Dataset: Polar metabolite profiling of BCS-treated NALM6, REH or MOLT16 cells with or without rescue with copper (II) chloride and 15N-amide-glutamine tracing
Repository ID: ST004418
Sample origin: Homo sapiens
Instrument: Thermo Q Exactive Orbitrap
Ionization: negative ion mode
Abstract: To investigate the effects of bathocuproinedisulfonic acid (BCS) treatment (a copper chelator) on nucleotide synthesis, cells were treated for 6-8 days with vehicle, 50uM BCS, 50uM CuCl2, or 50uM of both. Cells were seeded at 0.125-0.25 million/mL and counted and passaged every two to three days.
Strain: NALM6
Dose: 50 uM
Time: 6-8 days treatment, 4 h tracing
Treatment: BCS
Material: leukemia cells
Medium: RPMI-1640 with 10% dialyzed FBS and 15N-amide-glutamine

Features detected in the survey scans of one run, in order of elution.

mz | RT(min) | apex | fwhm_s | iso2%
331.072 | 10.30 | 3.0e5 | 3 | -
263.018 | 10.30 | 2.8e5 | 3 | -
173.027 | 10.30 | 2.7e5 | 10 | -
374.042 | 10.30 | 2.7e5 | 4 | -
136.035 | 10.30 | 2.7e5 | 10 | -
365.995 | 10.30 | 2.6e5 | 3 | -
530.101 | 10.30 | 2.6e5 | 12 | -
265.057 | 10.30 | 2.5e5 | 3 | -
426.007 | 10.30 | 2.5e5 | 4 | -
247.031 | 10.30 | 2.2e5 | 2 | -
301.018 | 10.30 | 2.2e5 | 4 | -
424.056 | 10.30 | 2.1e5 | 4 | -
382.049 | 10.30 | 2.0e5 | 3 | -
380.052 | 10.30 | 1.9e5 | 4 | -
386.056 | 10.30 | 1.9e5 | 9 | -
381.032 | 10.30 | 1.8e5 | 12 | -
222.041 | 10.30 | 1.7e5 | 4 | -
381.079 | 10.30 | 1.7e5 | 4 | -
348.045 | 10.30 | 1.6e5 | 4 | -
540.004 | 10.30 | 1.6e5 | 6 | -
425.017 | 10.30 | 1.6e5 | 8 | -
103.004 | 10.35 | 1.1e6 | 23 | -
321.047 | 10.38 | 2.9e5 | 4 | -
619.082 | 10.38 | 2.2e5 | 6 | -
397.044 | 10.38 | 2.0e5 | 4 | -
487.021 | 10.38 | 1.9e5 | 4 | -
385.063 | 10.40 | 2.6e6 | 4 | -
367.053 | 10.40 | 2.6e6 | 4 | -
347.040 | 10.40 | 2.5e6 | 6 | -
443.015 | 10.40 | 1.4e6 | 4 | 2
541.062 | 10.40 | 1.1e6 | 5 | -
617.031 | 10.40 | 9.7e5 | 4 | -
343.029 | 10.40 | 6.6e5 | 6 | -
502.982 | 10.40 | 5.5e5 | 4 | -
635.042 | 10.40 | 5.4e5 | 4 | -
461.025 | 10.40 | 3.3e5 | 6 | -
586.993 | 10.40 | 3.3e5 | 6 | -
615.016 | 10.40 | 2.6e5 | 3 | -
583.061 | 10.40 | 2.4e5 | 4 | -
348.037 | 10.40 | 2.4e5 | 6 | -
633.027 | 10.40 | 2.3e5 | 3 | -
521.993 | 10.40 | 1.5e5 | 4 | -
417.053 | 10.40 | 1.3e6 | 3 | -
559.072 | 10.40 | 1.1e6 | 5 | -
211.035 | 10.40 | 1.1e6 | 4 | -
539.068 | 10.40 | 7.4e5 | 5 | -
557.078 | 10.40 | 7.2e5 | 5 | -
218.031 | 10.40 | 6.7e5 | 12 | -
128.001 | 10.40 | 4.3e5 | 12 | -
140.985 | 10.40 | 3.5e5 | 7 | -
113.026 | 10.40 | 3.4e5 | 13 | -
157.016 | 10.40 | 2.3e5 | 12 | -
71.014 | 10.43 | 2.7e6 | 9 | -
172.027 | 10.43 | 5.4e5 | 26 | -
146.984 | 10.43 | 5.0e5 | 15 | -
257.982 | 10.45 | 1.7e6 | 3 | 10
320.063 | 10.45 | 1.6e6 | 3 | -
190.037 | 10.45 | 1.0e6 | 10 | -
382.063 | 10.45 | 9.8e5 | 3 | -
338.073 | 10.45 | 7.9e5 | 3 | -
294.083 | 10.45 | 7.4e5 | 3 | -
276.073 | 10.45 | 7.4e5 | 3 | -
220.148 | 10.45 | 5.4e5 | 5 | -
319.079 | 10.45 | 5.4e5 | 3 | -
363.069 | 10.45 | 4.2e5 | 3 | -
258.062 | 10.45 | 4.1e5 | 3 | -
138.987 | 10.45 | 4.0e5 | 10 | -
364.053 | 10.45 | 3.9e5 | 4 | -
468.101 | 10.45 | 3.4e5 | 3 | -
337.042 | 10.45 | 3.4e5 | 4 | -
240.052 | 10.45 | 2.7e5 | 4 | -
350.976 | 10.45 | 2.3e5 | 4 | -
230.068 | 10.45 | 2.1e5 | 3 | -
486.110 | 10.45 | 2.1e5 | 4 | -
229.987 | 10.45 | 2.1e5 | 9 | -
275.089 | 10.45 | 2.1e5 | 3 | -
337.090 | 10.45 | 1.8e5 | 9 | -
374.042 | 10.47 | 2.9e5 | 6 | -
229.977 | 10.47 | 2.6e5 | 3 | -
289.002 | 10.47 | 2.4e5 | 4 | -
274.058 | 10.47 | 2.1e5 | 3 | -
410.961 | 10.47 | 1.7e5 | 5 | -
557.057 | 10.48 | 5.5e5 | 7 | -
276.988 | 10.48 | 3.1e5 | 7 | -
152.997 | 10.48 | 1.9e5 | 12 | -
377.034 | 10.48 | 1.7e5 | 7 | -
489.995 | 10.48 | 1.5e5 | 8 | -
439.035 | 10.50 | 2.8e5 | 6 | -
210.042 | 10.50 | 2.9e5 | 6 | -
112.990 | 10.53 | 1.6e6 | 4 | -
80.965 | 10.53 | 1.1e6 | 6 | -
228.997 | 10.53 | 1.1e6 | 9 | -
161.011 | 10.53 | 7.4e5 | 13 | -
110.026 | 10.53 | 7.0e5 | 13 | -
119.000 | 10.53 | 4.6e5 | 9 | -
233.012 | 10.53 | 4.3e5 | 7 | -
555.063 | 10.53 | 4.0e5 | 7 | -
175.017 | 10.53 | 2.7e5 | 9 | -
227.962 | 10.53 | 2.3e5 | 7 | -
313.058 | 10.53 | 2.3e5 | 7 | -
136.035 | 10.53 | 1.9e5 | 10 | -
193.036 | 10.53 | 1.8e5 | 24 | -
99.020 | 10.53 | 1.7e5 | 31 | -
399.042 | 10.54 | 2.7e6 | 9 | -
306.986 | 10.54 | 2.5e6 | 5 | -
417.053 | 10.54 | 2.1e6 | 8 | -
437.019 | 10.54 | 1.8e6 | 7 | -
396.960 | 10.54 | 1.8e6 | 5 | -
426.955 | 10.54 | 1.1e6 | 10 | -
440.999 | 10.54 | 8.8e5 | 7 | -
421.025 | 10.54 | 5.9e5 | 10 | -
255.234 | 10.54 | 5.5e5 | 5 | -
261.109 | 10.54 | 5.0e5 | 7 | -
455.086 | 10.54 | 4.9e5 | 6 | -
453.994 | 10.54 | 4.6e5 | 7 | -
396.971 | 10.54 | 3.8e5 | 10 | -
459.001 | 10.54 | 3.7e5 | 9 | -
229.013 | 10.54 | 3.6e5 | 9 | -
438.983 | 10.54 | 3.1e5 | 4 | -
602.988 | 10.54 | 2.7e5 | 10 | -
435.079 | 10.54 | 2.6e5 | 7 | -
456.994 | 10.54 | 2.6e5 | 6 | -
426.938 | 10.54 | 2.5e5 | 4 | -
452.994 | 10.54 | 2.3e5 | 9 | -
518.976 | 10.54 | 2.1e5 | 7 | -
310.989 | 10.54 | 1.9e5 | 6 | -
335.074 | 10.54 | 1.9e5 | 9 | -
325.078 | 10.54 | 1.7e5 | 6 | -
184.026 | 10.55 | 7.7e5 | 9 | -
152.982 | 10.55 | 7.6e5 | 12 | -
100.041 | 10.55 | 5.8e5 | 6 | -
189.022 | 10.55 | 4.6e5 | 9 | -
73.030 | 10.55 | 4.5e5 | 6 | -
314.055 | 10.55 | 4.4e5 | 7 | -
98.025 | 10.55 | 4.0e5 | 124 | -
140.037 | 10.55 | 3.9e5 | 12 | -
157.125 | 10.55 | 3.8e5 | 15 | -
166.016 | 10.55 | 3.4e5 | 13 | -
140.013 | 10.55 | 2.8e5 | 6 | -
116.037 | 10.55 | 2.7e5 | 6 | -
86.025 | 10.55 | 2.6e5 | 163 | -
126.021 | 10.55 | 2.6e5 | 13 | -
242.177 | 10.55 | 2.4e5 | 9 | -
122.993 | 10.55 | 2.1e5 | 10 | -
185.988 | 10.55 | 1.8e5 | 13 | -
185.113 | 10.55 | 1.6e5 | 6 | -
139.005 | 10.55 | 1.6e5 | 10 | -
112.006 | 10.55 | 1.6e5 | 6 | -
219.176 | 10.57 | 1.6e5 | 13 | -
146.024 | 10.60 | 2.1e6 | 4 | -
86.001 | 10.60 | 2.1e5 | 6 | -
259.023 | 10.65 | 1.3e6 | 11 | 6
229.013 | 10.65 | 3.7e5 | 7 | -
484.077 | 10.65 | 3.6e5 | 9 | -
294.084 | 10.65 | 3.3e5 | 11 | -
467.045 | 10.65 | 3.1e5 | 6 | -
366.068 | 10.65 | 2.3e5 | 15 | -
246.975 | 10.65 | 2.3e5 | 6 | -
382.064 | 10.65 | 1.8e5 | 3 | -
276.073 | 10.65 | 1.6e5 | 4 | -
296.044 | 10.65 | 1.6e5 | 8 | -
351.094 | 10.67 | 2.1e5 | 17 | -
333.060 | 10.67 | 1.2e6 | 9 | -
364.991 | 10.67 | 1.0e6 | 35 | -
74.025 | 10.67 | 5.2e5 | 415 | -
210.035 | 10.67 | 4.1e5 | 18 | -
140.037 | 10.67 | 2.3e5 | 19 | -
88.012 | 10.67 | 2.2e5 | 12 | -
126.021 | 10.67 | 1.9e5 | 24 | -
407.084 | 10.67 | 1.8e5 | 11 | -
302.052 | 10.69 | 2.1e6 | 15 | -
384.082 | 10.69 | 3.0e5 | 11 | -
367.052 | 10.70 | 1.6e6 | 19 | -
385.063 | 10.70 | 1.1e6 | 18 | 6
323.063 | 10.70 | 7.3e5 | 15 | -
217.036 | 10.70 | 2.5e5 | 34 | -
393.049 | 10.70 | 2.2e5 | 19 | -
218.031 | 10.70 | 1.8e5 | 9 | -
423.040 | 10.72 | 2.1e5 | 16 | -
127.005 | 10.72 | 2.4e6 | 21 | -
396.961 | 10.72 | 2.0e6 | 146 | -
124.000 | 10.72 | 7.0e5 | 12 | -
305.052 | 10.72 | 4.4e5 | 14 | -
593.189 | 10.72 | 2.8e5 | 11 | -
78.959 | 10.72 | 2.6e5 | 7 | -
217.017 | 10.72 | 2.3e5 | 12 | -
385.027 | 10.72 | 2.1e5 | 12 | -
135.947 | 10.72 | 2.0e5 | 25 | -
229.977 | 10.72 | 1.8e5 | 8 | -
275.042 | 10.72 | 1.6e5 | 30 | -
453.090 | 10.75 | 2.5e5 | 21 | -
113.026 | 10.75 | 2.5e5 | 27 | -
293.052 | 10.75 | 2.2e5 | 13 | -
294.994 | 10.75 | 1.6e5 | 15 | -
306.986 | 10.77 | 2.6e6 | 130 | -
376.021 | 10.77 | 9.7e5 | 13 | -
369.032 | 10.77 | 6.5e5 | 12 | -
350.042 | 10.77 | 3.3e5 | 12 | -
387.043 | 10.77 | 3.0e5 | 12 | -
407.009 | 10.77 | 2.8e5 | 18 | -
360.027 | 10.77 | 2.8e5 | 12 | -
116.037 | 10.77 | 2.6e5 | 34 | -
205.000 | 10.77 | 2.1e5 | 24 | -
199.171 | 10.77 | 2.0e5 | 24 | -
348.027 | 10.79 | 4.1e5 | 16 | -
349.023 | 10.80 | 1.6e6 | 18 | 4
351.038 | 10.80 | 1.5e6 | 11 | -
319.012 | 10.80 | 1.5e6 | 9 | 4
394.032 | 10.80 | 1.1e6 | 12 | -
361.023 | 10.80 | 1.1e6 | 12 | -
161.047 | 10.80 | 8.0e5 | 12 | -
335.043 | 10.80 | 6.8e5 | 4 | -
318.016 | 10.80 | 4.2e5 | 9 | -
317.033 | 10.80 | 3.6e5 | 9 | -
78.959 | 10.80 | 3.2e5 | 6 | -
275.022 | 10.80 | 3.1e5 | 9 | -
307.049 | 10.80 | 2.9e5 | 4 | -
172.959 | 10.80 | 2.9e5 | 22 | -
175.034 | 10.80 | 2.5e5 | 21 | -
321.028 | 10.80 | 2.4e5 | 16 | -
365.053 | 10.80 | 2.1e5 | 11 | -
125.026 | 10.80 | 1.9e5 | 21 | -
363.002 | 10.82 | 2.3e6 | 12 | -
362.006 | 10.82 | 5.8e5 | 10 | -
332.032 | 10.82 | 2.7e5 | 11 | -
309.047 | 10.82 | 1.5e5 | 18 | -
333.028 | 10.82 | 1.3e6 | 10 | -
276.988 | 10.82 | 3.0e5 | 35 | -
116.985 | 10.82 | 2.3e5 | 21 | -
445.054 | 10.82 | 2.2e5 | 12 | -
175.032 | 10.82 | 2.0e5 | 21 | -
141.021 | 10.82 | 1.8e5 | 25 | -
203.002 | 10.82 | 1.8e5 | 13 | -
193.036 | 10.82 | 1.7e5 | 18 | -
365.018 | 10.82 | 1.6e5 | 15 | -
305.033 | 10.82 | 1.6e5 | 12 | -
394.993 | 10.84 | 1.5e5 | 91 | -
289.034 | 10.85 | 8.4e5 | 14 | -
88.988 | 10.85 | 8.0e5 | 4 | -
198.987 | 10.85 | 3.5e5 | 18 | -
345.058 | 10.85 | 3.2e5 | 12 | -
168.992 | 10.85 | 2.9e5 | 15 | -
350.074 | 10.85 | 2.0e5 | 13 | -
258.985 | 10.85 | 1.7e5 | 8 | -
192.053 | 10.87 | 8.4e5 | 12 | -
165.021 | 10.87 | 3.9e5 | 464 | -
465.089 | 10.87 | 3.4e5 | 12 | -
273.074 | 10.87 | 2.7e5 | 18 | -
236.042 | 10.87 | 2.5e5 | 12 | -
175.018 | 10.87 | 2.2e5 | 21 | -
307.031 | 10.87 | 2.1e5 | 10 | -
134.047 | 10.87 | 1.6e5 | 9 | -
365.037 | 10.89 | 1.6e6 | 12 | -
359.007 | 10.89 | 2.6e5 | 11 | -
381.032 | 10.90 | 2.1e5 | 10 | -
356.063 | 10.90 | 1.8e5 | 12 | -
96.970 | 10.92 | 2.4e6 | 19 | -
321.047 | 10.92 | 5.5e5 | 14 | -
88.988 | 10.95 | 9.3e5 | 6 | -
170.995 | 10.95 | 8.6e5 | 12 | -
206.032 | 10.95 | 2.5e5 | 24 | -
93.035 | 10.95 | 1.7e5 | 507 | -
392.017 | 10.96 | 1.3e6 | 21 | -
389.018 | 10.96 | 4.9e5 | 9 | -
326.974 | 10.96 | 2.0e5 | 10 | -
118.016 | 10.97 | 3.2e5 | 18 | -
365.084 | 10.97 | 3.0e5 | 18 | -
96.978 | 10.97 | 2.4e5 | 497 | -
185.113 | 10.97 | 2.2e5 | 25 | -
146.011 | 10.97 | 2.0e5 | 10 | -
149.011 | 10.97 | 1.7e5 | 9 | -
81.046 | 10.97 | 1.7e5 | 28 | -
440.999 | 10.99 | 2.2e5 | 14 | -
237.026 | 10.99 | 1.9e5 | 16 | -
201.053 | 10.99 | 1.8e5 | 12 | -
135.026 | 11.02 | 1.2e6 | 4 | -
528.960 | 11.02 | 8.5e5 | 16 | -
115.042 | 11.02 | 2.6e5 | 516 | -
138.987 | 11.02 | 2.2e5 | 25 | -
424.055 | 11.02 | 1.6e5 | 33 | -
207.005 | 11.04 | 4.8e5 | 9 | -
208.047 | 11.04 | 3.7e5 | 16 | -
155.000 | 11.04 | 2.9e5 | 12 | -
135.026 | 11.07 | 1.9e6 | 6 | -
135.036 | 11.07 | 1.6e6 | 7 | -
164.058 | 11.07 | 9.8e5 | 18 | -
264.473 | 11.07 | 8.7e5 | 16 | -
78.959 | 11.07 | 6.9e5 | 15 | -
135.025 | 11.07 | 6.4e5 | 12 | -
736.983 | 11.07 | 4.7e5 | 16 | -
392.904 | 11.07 | 4.1e5 | 15 | 20
135.019 | 11.07 | 3.4e5 | 7 | -
273.026 | 11.07 | 2.4e5 | 21 | -
158.926 | 11.07 | 2.2e5 | 12 | -
545.970 | 11.07 | 2.2e5 | 13 | -
244.962 | 11.07 | 1.6e5 | 7 | -
89.025 | 11.09 | 1.2e6 | 44 | -
529.954 | 11.09 | 9.9e5 | 18 | 9
134.049 | 11.09 | 5.7e5 | 24 | -
737.978 | 11.09 | 5.7e5 | 12 | -
367.487 | 11.09 | 5.0e5 | 4 | -
71.014 | 11.09 | 4.7e5 | 13 | -
289.116 | 11.09 | 4.1e5 | 12 | -
423.249 | 11.09 | 3.1e5 | 8 | -
242.177 | 11.09 | 2.6e5 | 31 | -
426.022 | 11.11 | 2.3e6 | 17 | 18
307.048 | 11.11 | 9.3e5 | 21 | -
456.994 | 11.12 | 2.6e6 | 18 | -
735.981 | 11.12 | 1.5e6 | 15 | -
72.993 | 11.12 | 1.1e6 | 10 | -
566.046 | 11.12 | 7.2e5 | 14 | -
534.971 | 11.12 | 6.2e5 | 13 | -
438.983 | 11.12 | 5.6e5 | 12 | -
647.006 | 11.12 | 4.2e5 | 7 | -
332.063 | 11.12 | 3.5e5 | 15 | -
396.971 | 11.12 | 3.4e5 | 15 | -
282.021 | 11.12 | 2.2e5 | 4 | -
237.063 | 11.12 | 1.7e5 | 3 | -
565.049 | 11.14 | 9.2e5 | 11 | -
422.792 | 11.14 | 3.5e5 | 3 | -
88.988 | 11.14 | 1.5e6 | 28 | -
89.006 | 11.14 | 4.5e5 | 7 | -
350.042 | 11.14 | 4.2e5 | 37 | -
452.994 | 11.14 | 3.4e5 | 23 | -
278.057 | 11.14 | 2.9e5 | 11 | -
86.001 | 11.14 | 2.4e5 | 13 | -
527.067 | 11.14 | 2.0e5 | 13 | -
290.008 | 11.14 | 2.0e5 | 7 | -
172.027 | 11.14 | 1.6e5 | 7 | -
117.021 | 11.17 | 1.5e6 | 21 | -
351.038 | 11.17 | 1.4e6 | 42 | -
379.033 | 11.17 | 1.2e6 | 35 | -
279.053 | 11.17 | 9.6e5 | 25 | -
157.013 | 11.17 | 9.4e5 | 44 | -
438.022 | 11.17 | 5.5e5 | 32 | -
319.044 | 11.17 | 5.0e5 | 19 | -
135.042 | 11.17 | 4.2e5 | 7 | -
378.037 | 11.17 | 4.0e5 | 25 | -
423.062 | 11.17 | 3.4e5 | 19 | -
306.052 | 11.17 | 3.2e5 | 10 | -
402.996 | 11.17 | 2.6e5 | 12 | -
497.139 | 11.17 | 1.8e5 | 9 | -
307.068 | 11.17 | 1.6e5 | 15 | -
135.037 | 11.19 | 2.3e6 | 13 | -
91.022 | 11.19 | 4.4e5 | 38 | -
207.024 | 11.19 | 3.9e5 | 19 | -
423.257 | 11.19 | 3.4e5 | 5 | -
397.964 | 11.19 | 3.4e5 | 75 | -
105.759 | 11.19 | 3.0e5 | 23 | -
168.014 | 11.19 | 2.9e5 | 27 | -
135.041 | 11.19 | 2.9e5 | 7 | -
403.992 | 11.19 | 2.5e5 | 14 | -
281.052 | 11.19 | 2.0e5 | 7 | -
192.024 | 11.19 | 1.7e5 | 33 | -
189.053 | 11.19 | 1.7e5 | 6 | -
132.032 | 11.22 | 2.0e6 | 4 | -
303.036 | 11.22 | 5.0e5 | 16 | -
176.022 | 11.22 | 3.1e5 | 12 | -
366.068 | 11.22 | 2.4e5 | 9 | -
439.023 | 11.22 | 1.6e5 | 19 | -
346.057 | 11.22 | 1.5e5 | 16 | -
266.052 | 11.23 | 1.8e5 | 11 | -
422.786 | 11.23 | 1.6e5 | 8 | -
135.073 | 11.24 | 1.0e6 | 7 | -
362.052 | 11.24 | 5.2e5 | 12 | -
380.065 | 11.24 | 4.7e5 | 16 | -
310.989 | 11.24 | 3.4e5 | 44 | -
211.002 | 11.24 | 2.0e5 | 12 | -
135.015 | 11.24 | 1.9e5 | 10 | -
104.036 | 11.24 | 1.8e5 | 16 | -
338.074 | 11.24 | 1.7e5 | 12 | -
139.025 | 11.24 | 1.7e5 | 6 | -
228.997 | 11.26 | 1.2e6 | 49 | -
445.005 | 11.26 | 2.1e5 | 10 | -
83.025 | 11.26 | 2.0e5 | 279 | -
325.071 | 11.28 | 5.1e5 | 24 | -
135.026 | 11.29 | 9.7e5 | 7 | -
308.980 | 11.29 | 4.9e5 | 16 | -
352.041 | 11.29 | 2.3e5 | 29 | -
335.074 | 11.29 | 2.0e5 | 10 | -
363.069 | 11.31 | 5.9e5 | 37 | -
459.002 | 11.31 | 5.7e5 | 44 | -
309.047 | 11.31 | 2.5e5 | 12 | -
423.254 | 11.31 | 2.1e5 | 4 | -
106.024 | 11.31 | 2.0e5 | 10 | -
114.021 | 11.34 | 3.4e5 | 21 | -
71.014 | 11.34 | 3.4e5 | 48 | -
667.024 | 11.34 | 2.4e5 | 38 | -
467.046 | 11.34 | 2.1e5 | 13 | -
124.000 | 11.36 | 9.4e5 | 55 | -
259.023 | 11.36 | 7.5e5 | 12 | -
135.073 | 11.36 | 5.0e5 | 15 | -
363.038 | 11.36 | 4.3e5 | 18 | -
88.041 | 11.36 | 3.7e5 | 13 | -
155.001 | 11.36 | 3.5e5 | 9 | -
158.011 | 11.36 | 3.1e5 | 24 | -
291.084 | 11.36 | 2.4e5 | 10 | -
177.005 | 11.36 | 2.1e5 | 13 | -
257.982 | 11.39 | 1.6e6 | 3 | -
177.038 | 11.39 | 5.4e5 | 12 | -
